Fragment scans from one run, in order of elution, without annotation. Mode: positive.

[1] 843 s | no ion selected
1) 502.2361 = 18
2) 516.3708 = 27
3) 653.4379 = 14
4) 679.4171 = 11
5) 680.4910 = 100
6) 681.4403 = 33
7) 737.5654 = 20
8) 739.4543 = 12
9) 740.5340 = 34
10) 741.5096 = 18
11) 766.5579 = 73
12) 767.5905 = 38
13) 768.5154 = 17
14) 782.5680 = 15
15) 788.5768 = 15
16) 794.5754 = 23
17) 812.4861 = 18
18) 816.5051 = 12

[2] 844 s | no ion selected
1) 502.2588 = 16
2) 516.2911 = 28
3) 653.4920 = 16
4) 680.4100 = 100
5) 681.4395 = 32
6) 682.3939 = 10
7) 737.5486 = 16
8) 739.4996 = 11
9) 740.5337 = 32
10) 741.5379 = 12
11) 766.5412 = 77
12) 767.6398 = 36
13) 768.6729 = 19
14) 788.5070 = 13
15) 794.5456 = 25
16) 795.5399 = 10
17) 812.5602 = 15
18) 813.4708 = 10

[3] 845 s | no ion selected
1) 502.2352 = 23
2) 516.2778 = 25
3) 653.4019 = 16
4) 680.4965 = 100
5) 681.4167 = 28
6) 737.5941 = 20
7) 739.5728 = 12
8) 740.5424 = 36
9) 741.6323 = 12
10) 765.5788 = 14
11) 766.5142 = 80
12) 767.5369 = 40
13) 768.5680 = 23
14) 788.5652 = 15
15) 794.5919 = 20
16) 795.6116 = 12
17) 812.4662 = 19
18) 813.5613 = 11

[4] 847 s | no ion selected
1) 502.3140 = 20
2) 516.2556 = 33
3) 653.5048 = 22
4) 680.4382 = 100
5) 681.3948 = 42
6) 737.5721 = 21
7) 738.6482 = 16
8) 739.5231 = 15
9) 740.5035 = 47
10) 741.6259 = 20
11) 766.5729 = 90
12) 767.5159 = 42
13) 768.5859 = 25
14) 792.5577 = 12
15) 794.5236 = 30
16) 795.5727 = 16
17) 812.4884 = 19
18) 816.5700 = 16

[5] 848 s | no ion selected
1) 502.2632 = 13
2) 516.3040 = 30
3) 653.4952 = 13
4) 680.4217 = 100
5) 681.4203 = 42
6) 737.5405 = 21
7) 738.4570 = 19
8) 739.4465 = 16
9) 740.5274 = 39
10) 766.5588 = 85
11) 767.5649 = 35
12) 768.5413 = 14
13) 782.4792 = 12
14) 788.5315 = 16
15) 794.5783 = 25
16) 812.5961 = 23
17) 816.5159 = 16
18) 840.7552 = 12

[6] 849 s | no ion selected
1) 502.2512 = 16
2) 516.3666 = 29
3) 653.4536 = 22
4) 680.4180 = 100
5) 681.4133 = 35
6) 737.5831 = 27
7) 738.6007 = 11
8) 739.5412 = 13
9) 740.5393 = 41
10) 741.5713 = 14
11) 766.5614 = 77
12) 767.5569 = 32
13) 768.6041 = 19
14) 794.6061 = 28
15) 795.5731 = 14
16) 812.5488 = 17
17) 814.5110 = 13
18) 816.5974 = 20

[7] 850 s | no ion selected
1) 502.2204 = 16
2) 516.3484 = 25
3) 530.3270 = 12
4) 653.4694 = 19
5) 680.4374 = 100
6) 681.4640 = 34
7) 737.5891 = 13
8) 738.6128 = 13
9) 739.5517 = 12
10) 740.5383 = 37
11) 741.5309 = 14
12) 766.5257 = 88
13) 767.5074 = 38
14) 768.5037 = 16
15) 788.4629 = 17
16) 792.5811 = 15
17) 794.7024 = 25
18) 812.5585 = 28

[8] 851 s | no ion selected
1) 502.2324 = 16
2) 516.3642 = 25
3) 530.2569 = 12
4) 653.4793 = 14
5) 680.4173 = 100
6) 681.4446 = 30
7) 737.5359 = 23
8) 738.4796 = 14
9) 740.5020 = 32
10) 741.5994 = 11
11) 765.5643 = 11
12) 766.5549 = 73
13) 767.5745 = 34
14) 768.6904 = 15
15) 788.5496 = 16
16) 794.6147 = 18
17) 812.4840 = 18
18) 816.6136 = 14

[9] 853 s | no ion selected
1) 502.2574 = 14
2) 516.2934 = 18
3) 653.5088 = 15
4) 680.4153 = 100
5) 681.5306 = 34
6) 737.6176 = 20
7) 738.5509 = 13
8) 740.5532 = 44
9) 741.5770 = 11
10) 766.5406 = 75
11) 767.6180 = 32
12) 768.5724 = 15
13) 788.5401 = 15
14) 794.6032 = 22
15) 795.6022 = 11
16) 812.5662 = 13
17) 813.4813 = 11
18) 816.5499 = 14

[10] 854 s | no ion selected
1) 502.2863 = 22
2) 516.2238 = 28
3) 653.4821 = 19
4) 680.5139 = 96
5) 681.4405 = 42
6) 737.6049 = 26
7) 738.4936 = 18
8) 740.5791 = 34
9) 741.5800 = 17
10) 765.5486 = 12
11) 766.5367 = 100
12) 767.5892 = 48
13) 768.5535 = 25
14) 788.5159 = 14
15) 794.5497 = 28
16) 812.6556 = 15
17) 816.6294 = 22
18) 840.5755 = 11

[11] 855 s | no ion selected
1) 502.2388 = 18
2) 516.2304 = 40
3) 528.2775 = 14
4) 653.5063 = 17
5) 680.4236 = 100
6) 681.4437 = 38
7) 737.5476 = 21
8) 739.4992 = 14
9) 740.5496 = 42
10) 741.5507 = 13
11) 766.5579 = 90
12) 767.5428 = 32
13) 768.5921 = 23
14) 782.5118 = 13
15) 788.5284 = 17
16) 794.6364 = 19
17) 812.5041 = 20
18) 816.5250 = 20

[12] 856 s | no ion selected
1) 502.2962 = 18
2) 516.3527 = 25
3) 680.4220 = 100
4) 681.4954 = 37
5) 737.6135 = 15
6) 738.5692 = 14
7) 740.6505 = 34
8) 741.6370 = 13
9) 765.6090 = 10
10) 766.6257 = 96
11) 767.5590 = 31
12) 768.5551 = 12
13) 782.5626 = 12
14) 788.6133 = 15
15) 794.6181 = 14
16) 795.5651 = 12
17) 812.5223 = 19
18) 816.5314 = 15

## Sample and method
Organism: Mus musculus
Mass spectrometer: TSQ Altis
Preparation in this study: Lyophilized brain homogenized in 0.1X PBS, protein-normalized, modified Bligh and Dyer extraction with internal standards; direct infusion via Nanomate into TSQ Altis and Q Exactive Orbitrap shotgun lipidomics.
Sample: material: cerebrum (brain); treatment: PLX5622 diet (microglial depletion); sample source: Cerebrum
Project: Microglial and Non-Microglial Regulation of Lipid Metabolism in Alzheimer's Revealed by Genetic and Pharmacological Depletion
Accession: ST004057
